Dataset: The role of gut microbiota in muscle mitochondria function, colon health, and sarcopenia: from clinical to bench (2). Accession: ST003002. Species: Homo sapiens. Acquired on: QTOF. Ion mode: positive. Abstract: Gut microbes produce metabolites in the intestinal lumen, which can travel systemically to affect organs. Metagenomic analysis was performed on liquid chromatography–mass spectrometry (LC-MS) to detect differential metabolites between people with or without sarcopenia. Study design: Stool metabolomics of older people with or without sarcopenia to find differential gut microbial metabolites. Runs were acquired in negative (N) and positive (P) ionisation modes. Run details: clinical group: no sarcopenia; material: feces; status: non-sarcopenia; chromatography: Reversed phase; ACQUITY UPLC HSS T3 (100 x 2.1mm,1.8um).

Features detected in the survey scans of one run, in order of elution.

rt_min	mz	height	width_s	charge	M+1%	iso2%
7.13	447.319	1.4e3	3	-	-	-
7.14	407.326	1.4e3	3	-	-	-
7.14	311.221	6.7e2	63	-	-	-
7.14	535.269	3.3e2	7	-	-	-
7.15	275.200	3.2e2	12	-	-	-
7.16	293.210	1.3e3	64	-	-	-
7.16	338.967	7.0e2	83	-	-	-
7.19	421.306	5.6e2	2	-	-	-
7.19	80.948	3.7e2	5	-	-	-
7.19	195.137	3.2e2	3	-	-	-
7.22	803.539	1.3e3	3	1	36	-
7.22	373.274	6.4e2	3	-	-	-
7.22	716.317	4.3e2	2	-	-	-
7.22	393.259	3.4e2	2	-	-	-
7.22	621.326	2.9e2	2	-	-	-
7.25	372.243	6.3e2	4	-	-	-
7.27	421.305	8.8e2	3	-	-	-
7.27	262.981	8.2e2	76	-	-	-
7.27	403.295	5.6e2	2	-	-	-
7.27	535.269	3.2e2	3	-	-	-
7.28	277.178	3.2e2	3	-	-	-
7.28	250.178	2.7e2	3	-	-	-
7.29	258.279	7.6e2	5	-	-	-
7.29	306.181	6.4e2	3	-	-	-
7.30	305.174	7.2e2	5	-	-	-
7.31	369.347	6.8e2	6	-	-	-
7.31	390.357	1.1e3	4	-	-	-
7.31	275.200	3.3e2	8	-	-	-
7.31	365.193	2.9e2	7	-	-	-
7.32	288.290	7.6e2	7	-	-	-
7.32	237.184	3.1e2	9	-	-	-
7.33	89.060	3.7e2	6	-	-	-
7.34	80.948	3.3e2	6	-	-	-
7.35	432.238	1.0e3	3	-	-	-
7.35	453.166	8.6e2	3	-	-	-
7.35	119.085	7.1e2	3	-	-	-
7.36	107.967	6.2e2	63	-	-	-
7.36	409.256	3.0e2	5	-	-	-
7.38	318.300	3.2e2	5	-	-	-
7.39	229.141	3.3e2	8	-	-	-
7.41	186.119	2.6e2	3	-	-	-
7.41	286.144	8.4e2	2	-	-	-
7.42	327.007	4.0e2	3	-	-	-
7.44	585.270	4.8e2	2	-	-	-
7.45	716.311	3.6e2	4	-	-	-
7.45	329.005	3.3e2	4	-	-	-
7.46	415.282	6.5e2	2	-	-	-
7.46	807.571	6.2e2	2	-	-	-
7.46	591.316	2.9e2	2	-	-	-
7.47	715.305	3.4e2	2	-	-	-
7.47	365.194	2.6e2	5	-	-	-
7.49	269.211	1.2e3	20	-	-	-
7.49	251.201	7.0e2	22	-	-	-
7.50	581.238	1.5e3	4	1	59	-
7.50	291.193	9.4e2	32	-	-	-
7.51	286.238	3.9e2	39	-	-	-
7.51	81.070	3.2e2	12	-	-	-
7.51	297.242	5.1e2	9	-	-	-
7.51	337.235	4.9e2	14	-	-	-
7.51	240.987	3.9e2	3	-	-	-
7.51	364.268	3.6e2	9	-	-	-
7.51	89.060	2.8e2	5	-	-	-
7.51	305.172	2.6e2	4	-	-	-
7.52	94.041	4.6e2	138	-	-	-
7.52	319.224	3.2e2	3	-	-	-
7.53	449.286	3.6e2	2	-	-	-
7.54	519.329	8.9e2	3	-	-	-
7.54	473.286	4.3e2	3	-	-	-
7.54	517.312	4.1e2	9	-	-	-
7.54	321.239	3.9e2	21	-	-	-
7.55	282.279	9.2e2	3	-	-	-
7.55	415.282	7.2e2	2	-	-	-
7.55	375.289	4.9e2	2	-	-	-
7.56	675.541	5.1e2	2	-	-	-
7.58	768.536	6.1e2	2	-	-	-
7.58	474.226	5.4e2	2	-	-	-
7.59	421.317	7.5e2	3	-	-	-
7.59	509.271	7.2e2	3	-	-	-
7.59	437.192	4.6e2	3	-	-	-
7.59	407.300	3.6e2	2	-	-	-
7.61	158.997	3.7e2	4	-	-	-
7.62	714.303	6.9e2	9	1	47	-
7.62	519.328	3.2e2	5	-	-	-
7.64	426.261	8.7e2	3	-	-	-
7.65	408.310	1.2e3	3	1	41	-
7.65	498.243	1.1e3	3	-	-	-
7.65	309.258	9.4e2	3	-	-	-
7.65	882.501	6.8e2	2	-	-	-
7.65	337.252	4.9e2	3	-	-	-
7.66	449.335	3.5e2	2	-	-	-
7.68	716.313	6.4e2	5	-	-	-
7.70	827.468	9.3e2	2	-	-	-
7.70	89.060	2.9e2	4	-	-	-
7.71	316.321	3.3e2	2	-	-	-
7.72	446.254	1.1e3	4	1	22	-
7.72	473.264	1.0e3	4	1	32	-
7.72	107.086	7.8e2	4	-	-	-
7.72	846.440	5.4e2	2	-	-	-
7.72	397.201	4.5e2	3	-	-	-
7.73	91.055	1.2e3	4	-	-	-
7.73	295.117	5.9e2	4	-	-	-
7.74	460.269	1.4e3	5	-	-	-
7.75	338.967	6.2e2	35	-	-	-
7.75	77.039	3.7e2	2	-	-	-
7.77	261.101	2.7e2	4	-	-	-
7.78	300.290	4.0e2	4	-	-	-
7.79	406.295	1.1e3	2	-	-	-
7.79	466.353	7.9e2	3	-	-	-
7.79	303.309	4.2e2	10	-	-	-
7.79	240.987	3.7e2	7	-	-	-
7.80	411.250	8.1e2	2	-	-	-
7.80	716.313	4.7e2	7	-	-	-
7.80	519.328	3.7e2	4	-	-	-
7.80	81.070	2.6e2	3	-	-	-
7.80	440.277	4.7e2	5	-	-	-
7.81	714.303	7.5e2	6	1	53	-
7.82	445.303	4.4e2	2	-	-	-
7.82	158.997	4.1e2	28	-	-	-
7.82	229.141	2.8e2	6	-	-	-
7.85	89.060	3.0e2	2	-	-	-
7.85	337.235	8.7e2	11	-	-	-
7.85	346.258	5.0e2	30	-	-	-
7.85	311.221	4.7e2	35	-	-	-
7.86	375.251	3.2e2	4	-	-	-
7.86	369.223	3.0e2	3	-	-	-
7.87	379.282	7.5e2	3	-	-	-
7.87	335.219	6.7e2	25	-	-	-
7.88	349.199	3.5e2	9	-	-	-
7.88	228.197	2.4e2	4	-	-	-
7.89	281.247	1.2e3	31	-	-	-
7.89	304.300	7.5e2	4	-	-	-
7.89	82.999	2.6e2	3	-	-	-
7.90	321.240	8.7e2	30	-	-	-
7.90	351.214	7.4e2	23	-	-	-
7.90	423.321	4.1e2	2	-	-	-
7.90	445.302	7.2e2	3	-	-	-
7.90	309.204	5.3e2	35	-	-	-
7.91	80.948	3.3e2	10	-	-	-
7.91	89.060	2.8e2	3	-	-	-
7.92	81.070	3.5e2	6	-	-	-
7.93	209.154	1.6e3	3	-	-	-
7.93	337.143	6.1e2	3	-	-	-
7.93	228.129	6.0e2	19	-	-	-
7.94	411.271	5.3e2	4	-	-	-
7.95	453.167	8.8e2	3	-	-	-
7.95	119.085	8.4e2	4	-	-	-
7.95	163.133	6.8e2	35	-	-	-
7.95	299.257	3.8e2	6	-	-	-
7.95	599.408	3.7e2	6	-	-	-
7.97	714.303	7.6e2	9	-	-	-
7.97	449.251	3.7e2	3	-	-	-
7.99	462.259	1.5e3	5	-	-	-
8.01	430.316	8.0e2	5	-	-	-
8.02	716.313	5.0e2	7	-	-	-
8.03	339.252	1.0e3	6	-	-	-
8.03	369.224	2.7e2	6	-	-	-
8.05	361.234	7.9e2	7	-	-	-
8.05	130.159	4.3e2	32	-	-	-
8.07	314.269	7.4e2	28	-	-	-
8.07	80.948	3.7e2	5	-	-	-
8.08	81.070	3.6e2	5	-	-	-
8.09	119.085	8.7e2	4	-	-	-
8.10	432.238	1.3e3	4	1	27	-
8.10	453.167	9.5e2	3	-	-	-
8.10	89.060	2.8e2	3	-	-	-
8.11	157.974	5.7e2	61	-	-	-
8.11	300.290	2.9e2	4	-	-	-
8.12	295.190	7.9e2	3	-	-	-
8.12	319.263	5.2e2	4	-	-	-
8.12	301.252	4.3e2	3	-	-	-
8.12	240.987	3.5e2	7	-	-	-
8.14	716.318	1.2e3	3	1	53	32
8.14	484.241	4.4e2	3	-	-	-
8.15	541.219	3.1e2	3	-	-	-
8.15	299.258	3.5e2	2	-	-	-
8.15	526.430	2.2e2	3	-	-	-
8.17	332.279	4.1e2	22	-	-	-
8.17	80.948	3.6e2	5	-	-	-
8.19	436.274	4.1e2	2	-	-	-
8.19	453.167	3.5e2	2	-	-	-
8.20	438.197	3.6e2	2	-	-	-
8.20	529.889	4.8e2	137	-	-	-
8.22	319.224	1.3e3	16	1	23	-
8.22	104.993	9.9e2	35	-	-	-
8.23	107.967	6.3e2	34	-	-	-
8.23	158.997	3.8e2	3	-	-	-
8.24	240.987	3.6e2	3	-	-	-
8.25	446.311	1.4e3	2	-	-	-
8.25	297.242	1.3e3	20	-	-	-
8.25	418.389	1.0e3	3	-	-	-
8.25	716.319	1.4e3	2	-	-	-
8.25	355.247	5.8e2	3	-	-	-
8.27	473.240	9.5e2	2	-	-	-
8.27	516.233	5.3e2	5	-	-	-
8.27	489.213	4.4e2	4	-	-	-
8.28	930.483	6.4e2	4	-	-	-
8.28	945.451	4.1e2	3	-	-	-
8.30	339.268	1.1e3	4	-	-	-
8.30	841.510	3.1e2	2	-	-	-
8.30	410.326	1.5e3	5	1	27	-
